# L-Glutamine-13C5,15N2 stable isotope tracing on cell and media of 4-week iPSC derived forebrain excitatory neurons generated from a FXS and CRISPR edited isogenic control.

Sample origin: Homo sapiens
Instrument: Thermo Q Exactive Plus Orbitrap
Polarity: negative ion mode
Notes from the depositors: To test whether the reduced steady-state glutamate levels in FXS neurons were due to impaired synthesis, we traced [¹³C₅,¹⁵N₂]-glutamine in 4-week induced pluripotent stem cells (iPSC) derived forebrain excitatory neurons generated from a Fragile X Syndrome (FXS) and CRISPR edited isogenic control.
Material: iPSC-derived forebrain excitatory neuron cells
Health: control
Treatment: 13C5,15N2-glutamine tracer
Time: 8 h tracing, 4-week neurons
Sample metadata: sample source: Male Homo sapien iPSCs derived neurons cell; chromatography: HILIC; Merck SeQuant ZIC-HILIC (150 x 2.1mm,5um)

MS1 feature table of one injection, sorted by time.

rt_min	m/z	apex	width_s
5.46	184.062	4.5e5	30
5.46	156.056	4.1e5	6
5.46	174.067	4.0e5	4
5.46	150.030	3.7e5	6
5.46	119.060	3.6e5	13
5.46	135.055	3.6e5	30
5.46	225.089	3.3e5	5
5.46	200.057	3.1e5	24
5.46	193.072	3.0e5	4
5.46	255.100	2.8e5	6
5.46	164.082	2.6e5	34
5.46	135.067	2.6e5	28
5.46	226.073	2.5e5	7
5.46	199.062	2.4e5	4
5.46	257.115	1.9e5	4
5.46	108.044	1.8e5	7
5.46	229.084	1.6e5	9
5.46	104.024	1.6e5	7
5.46	187.098	1.1e5	26
5.47	230.105	2.1e5	7
5.47	252.101	2.0e5	5
5.49	152.046	3.6e5	21
5.49	158.081	2.0e5	41
5.51	241.092	3.6e5	13
5.51	112.016	2.2e5	7
5.53	299.092	6.4e5	20
5.53	93.970	4.8e5	11
5.53	106.979	2.4e5	7
5.53	238.876	2.1e5	7
5.54	498.176	3.6e5	25
5.56	448.180	3.2e5	35
5.58	101.023	6.6e5	17
5.58	135.044	2.6e5	6
5.58	118.798	2.4e5	14
5.60	951.391	5.8e5	10
5.60	133.045	4.8e5	14
5.60	240.084	3.9e5	10
5.61	253.087	5.9e5	3
5.61	473.175	5.0e5	13
5.61	479.193	2.5e5	7
5.63	128.071	2.3e5	30
5.65	193.065	4.1e5	6
5.65	137.103	3.4e5	11
5.67	188.057	7.2e5	6
5.67	134.071	6.9e5	6
5.67	76.003	6.4e5	16
5.67	138.030	5.7e5	26
5.67	162.030	3.9e5	4
5.67	100.039	3.0e5	8
5.67	237.136	2.4e5	6
5.70	236.970	4.1e5	4
5.70	281.249	1.8e5	98
5.70	106.048	1.0e5	6
5.70	550.192	5.0e5	12
5.70	312.093	2.2e5	10
5.72	121.028	4.1e5	6
5.72	275.104	2.3e5	9
5.72	238.107	1.9e5	4
5.72	110.060	1.8e5	7
5.72	458.201	9.7e4	6
5.73	518.221	3.9e5	17
5.75	218.104	4.2e5	14
5.75	98.035	3.8e5	23
5.75	117.045	3.4e5	23
5.75	84.027	2.7e5	21
5.75	73.016	2.3e5	21
5.75	260.114	2.2e5	11
5.75	216.053	1.6e5	7
5.75	151.070	1.5e5	23
5.75	221.068	1.5e5	8
5.75	231.100	1.4e5	5
5.75	226.110	1.4e5	16
5.75	248.079	1.2e5	7
5.75	180.041	1.1e5	6
5.77	161.082	6.7e5	24
5.77	108.038	4.9e5	18
5.77	146.054	4.1e5	21
5.77	193.072	3.4e5	23
5.77	115.029	3.0e5	18
5.77	217.073	2.8e5	17
5.77	251.105	2.4e5	18
5.77	252.100	2.3e5	16
5.77	246.100	2.1e5	11
5.77	187.073	2.0e5	16
5.77	186.067	2.0e5	16
5.77	144.019	1.9e5	17
5.77	141.066	1.8e5	20
5.77	282.111	1.8e5	17
5.77	119.043	1.7e5	17
5.77	126.019	1.4e5	18
5.77	257.079	1.4e5	8
5.77	250.085	1.2e5	14
5.77	137.054	1.2e5	19
5.77	280.096	1.1e5	3
5.77	254.116	1.0e5	6
5.77	266.106	9.4e4	3
5.77	248.115	8.7e4	4
5.77	518.229	2.6e5	19
5.77	514.209	8.8e4	6
5.79	174.078	5.2e5	20
5.79	191.057	4.2e5	24
5.79	177.041	2.5e5	16
5.79	87.039	2.0e5	13
5.79	125.071	1.9e5	26
5.79	206.068	1.6e5	16
5.79	524.210	1.3e5	14
5.80	414.101	1.7e5	7
5.80	487.107	1.4e5	6
5.80	597.215	1.4e5	10
5.82	190.073	7.7e5	21
5.82	184.062	7.6e5	17
5.82	164.046	7.4e5	18
5.82	216.089	7.4e5	21
5.82	108.055	7.4e5	26
5.82	201.078	7.3e5	18
5.82	214.073	7.2e5	20
5.82	96.055	7.1e5	24
5.82	200.094	6.9e5	21
5.82	158.046	6.8e5	24
5.82	185.083	6.8e5	23
5.82	174.067	6.7e5	18
5.82	117.020	6.4e5	17
5.82	111.019	6.0e5	23
5.82	89.013	5.9e5	23
5.82	212.094	5.7e5	17
5.82	228.089	5.7e5	16
5.82	119.060	5.6e5	26
5.82	150.030	5.6e5	21
5.82	134.071	5.5e5	18
5.82	142.040	5.4e5	16
5.82	159.030	5.4e5	17
5.82	196.062	5.2e5	23
5.82	160.062	5.2e5	18
5.82	191.093	5.2e5	24
5.82	169.051	5.0e5	17
5.82	158.072	4.8e5	21
5.82	200.057	4.8e5	17
5.82	158.035	4.6e5	17
5.82	162.078	4.5e5	17
5.82	211.073	4.4e5	17
5.82	230.104	4.2e5	18
5.82	178.061	4.2e5	21
5.82	243.100	4.2e5	16
5.82	151.050	4.2e5	17
5.82	199.073	4.1e5	17
5.82	229.084	4.1e5	13
5.82	151.062	4.0e5	20
5.82	176.046	4.0e5	17
5.82	205.073	3.9e5	18
5.82	241.084	3.8e5	7
5.82	176.082	3.8e5	21
5.82	199.062	3.7e5	24
5.82	127.050	3.7e5	26
5.82	182.047	3.6e5	17
5.82	224.094	3.6e5	3
5.82	176.057	3.5e5	18
5.82	239.105	3.5e5	13
5.82	226.073	3.4e5	10
5.82	143.036	3.3e5	17
5.82	215.094	3.3e5	16
5.82	172.051	3.3e5	17
5.82	149.035	3.2e5	17
5.82	227.104	2.9e5	16
5.82	147.055	2.9e5	19
5.82	223.074	2.9e5	16
5.82	135.019	2.8e5	17
5.82	180.077	2.8e5	18
5.82	201.089	2.8e5	18
5.82	179.057	2.8e5	21
5.82	212.057	2.7e5	17
5.82	190.062	2.7e5	19
5.82	170.046	2.7e5	18
5.82	197.083	2.6e5	17
5.82	269.116	2.5e5	15
5.82	257.116	2.4e5	15
5.82	149.082	2.4e5	17
5.82	215.057	2.3e5	10
5.82	95.060	2.3e5	63
5.82	244.084	2.2e5	13
5.82	197.058	2.1e5	16
5.82	174.041	2.1e5	16
5.82	195.067	2.1e5	13
5.82	207.088	2.0e5	16
5.82	149.071	2.0e5	18
5.82	271.096	1.9e5	10
5.82	266.116	1.9e5	11
5.82	254.105	1.8e5	9
5.82	192.089	1.8e5	16
5.82	227.068	1.8e5	17
5.82	268.096	1.8e5	11
5.82	192.077	1.8e5	18
5.82	176.093	1.8e5	9
5.82	217.084	1.8e5	14
5.82	249.090	1.8e5	16
5.82	281.116	1.8e5	6
5.82	129.045	1.7e5	10
5.82	170.072	1.7e5	19
5.82	253.121	1.7e5	10
5.82	153.066	1.6e5	19
5.82	234.100	1.6e5	10
